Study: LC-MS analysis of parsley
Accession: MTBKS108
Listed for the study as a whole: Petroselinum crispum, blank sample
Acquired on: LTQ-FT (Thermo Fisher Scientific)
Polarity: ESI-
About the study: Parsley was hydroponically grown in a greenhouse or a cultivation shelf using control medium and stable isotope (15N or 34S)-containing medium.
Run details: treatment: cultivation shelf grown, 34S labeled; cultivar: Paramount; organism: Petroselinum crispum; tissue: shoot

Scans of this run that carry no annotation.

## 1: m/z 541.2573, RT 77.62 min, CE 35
m/z 229.1757 I 6.2; m/z 243.2346 I 6.8; m/z 245.2100 I 2.7; m/z 268.7856 I 15.1; m/z 276.1216 I 8.1; m/z 309.1644 I 11.5; m/z 311.1318 I 26.1; m/z 329.3816 I 3.0; m/z 335.6970 I 4.7; m/z 383.2719 I 3.6; m/z 385.7598 I 2.4; m/z 391.1982 I 4.2; m/z 419.4831 I 9.8; m/z 443.1129 I 3.7; m/z 449.2004 I 2.6; m/z 453.2762 I 2.1; m/z 457.0256 I 2.1; m/z 461.3661 I 7.6; m/z 463.4484 I 3.9; m/z 470.3964 I 2.7; m/z 473.2534 I 7.4; m/z 478.4769 I 8.2; m/z 479.4783 I 4.4; m/z 495.3851 I 54.4; m/z 499.3439 I 14.2; m/z 505.4702 I 100.0; m/z 513.3521 I 13.6; m/z 521.0360 I 2.9; m/z 523.2044 I 11.0

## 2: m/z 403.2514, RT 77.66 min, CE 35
m/z 134.8871 I 2.2; m/z 145.1021 I 2.2; m/z 153.0527 I 2.1; m/z 160.8866 I 2.6; m/z 319.1236 I 5.8; m/z 339.3370 I 68.1; m/z 343.0614 I 4.7; m/z 355.8378 I 2.6; m/z 357.1814 I 100.0; m/z 359.0654 I 8.0; m/z 365.3604 I 2.4; m/z 367.4511 I 4.0; m/z 369.4524 I 3.6; m/z 371.2906 I 3.3; m/z 383.2232 I 2.8; m/z 385.3806 I 38.0; m/z 386.3580 I 3.1; m/z 387.2174 I 17.3; m/z 394.1690 I 6.0

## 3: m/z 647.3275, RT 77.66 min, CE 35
m/z 199.1672 I 11.9; m/z 200.0955 I 2.5; m/z 201.2432 I 4.2; m/z 251.2197 I 6.6; m/z 402.9674 I 2.3; m/z 467.4538 I 2.5; m/z 483.2372 I 11.2; m/z 496.9652 I 2.6; m/z 530.6088 I 8.3; m/z 546.3088 I 2.8; m/z 555.2109 I 5.9; m/z 560.6411 I 13.6; m/z 564.1581 I 3.5; m/z 573.9016 I 3.0; m/z 582.5585 I 5.8; m/z 601.7704 I 28.4; m/z 602.4424 I 100.0; m/z 604.3906 I 6.2; m/z 605.0251 I 2.2; m/z 612.1075 I 10.4; m/z 622.6890 I 3.3; m/z 631.9120 I 4.9; m/z 632.6160 I 6.7

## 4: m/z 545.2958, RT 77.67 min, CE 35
m/z 248.1303 I 2.8; m/z 254.0449 I 3.9; m/z 269.0828 I 16.5; m/z 273.3195 I 14.6; m/z 288.1358 I 2.4; m/z 291.3325 I 28.5; m/z 309.0074 I 22.6; m/z 329.2199 I 3.0; m/z 377.2996 I 3.9; m/z 393.1166 I 5.3; m/z 431.8032 I 2.4; m/z 449.3486 I 16.4; m/z 481.1032 I 31.2; m/z 482.2667 I 4.8; m/z 483.3599 I 5.7; m/z 495.1887 I 6.3; m/z 498.5957 I 6.3; m/z 499.2118 I 100.0; m/z 500.0091 I 9.3; m/z 501.2402 I 8.0; m/z 501.9070 I 3.5; m/z 507.5728 I 8.4; m/z 509.5580 I 5.4; m/z 510.3162 I 21.4; m/z 517.6929 I 22.2; m/z 519.6064 I 6.9; m/z 526.6296 I 9.4; m/z 527.5295 I 19.3

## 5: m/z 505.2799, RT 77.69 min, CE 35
m/z 144.9814 I 6.4; m/z 285.3351 I 2.2; m/z 413.3863 I 52.1; m/z 431.3203 I 100.0

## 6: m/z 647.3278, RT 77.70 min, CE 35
m/z 341.1965 I 2.4; m/z 563.2587 I 2.2; m/z 601.2726 I 100.0; m/z 629.5640 I 4.6

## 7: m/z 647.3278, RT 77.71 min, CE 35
m/z 199.1492 I 2.1; m/z 279.1525 I 3.4; m/z 337.3794 I 3.4; m/z 342.2941 I 2.7; m/z 403.4307 I 2.1; m/z 456.4687 I 2.5; m/z 480.4453 I 2.1; m/z 497.5349 I 4.0; m/z 502.0682 I 4.2; m/z 506.3457 I 2.3; m/z 562.2397 I 5.4; m/z 574.8896 I 3.6; m/z 602.1884 I 100.0; m/z 602.8755 I 8.7; m/z 604.3235 I 5.5; m/z 612.4837 I 12.0; m/z 629.9811 I 11.6; m/z 634.1844 I 3.3

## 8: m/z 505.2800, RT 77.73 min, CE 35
m/z 144.9751 I 7.6; m/z 285.2279 I 2.9; m/z 413.3484 I 57.0; m/z 431.3057 I 100.0

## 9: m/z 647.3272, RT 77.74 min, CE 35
m/z 279.2979 I 3.2; m/z 324.3221 I 4.8; m/z 345.3724 I 2.3; m/z 355.1514 I 2.2; m/z 371.1968 I 3.0; m/z 386.9745 I 2.9; m/z 448.0686 I 3.1; m/z 563.5458 I 2.5; m/z 564.3179 I 3.2; m/z 602.1884 I 100.0; m/z 629.4810 I 3.8

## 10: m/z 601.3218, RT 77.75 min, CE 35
m/z 179.0633 I 4.0; m/z 311.1960 I 2.6; m/z 319.1147 I 9.6; m/z 323.1875 I 39.8; m/z 341.2321 I 100.0; m/z 397.6912 I 3.6; m/z 468.8694 I 3.4; m/z 526.8895 I 3.0; m/z 528.5486 I 5.2; m/z 553.2084 I 2.5; m/z 555.2649 I 4.1; m/z 563.2391 I 3.4; m/z 583.2294 I 4.6

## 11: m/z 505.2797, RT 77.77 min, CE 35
m/z 144.9217 I 5.6; m/z 285.3143 I 2.5; m/z 413.3370 I 55.6; m/z 431.3635 I 100.0

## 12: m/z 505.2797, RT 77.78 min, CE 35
m/z 145.0154 I 7.5; m/z 413.3090 I 53.9; m/z 414.3273 I 18.2; m/z 431.3645 I 100.0; m/z 432.3439 I 27.9
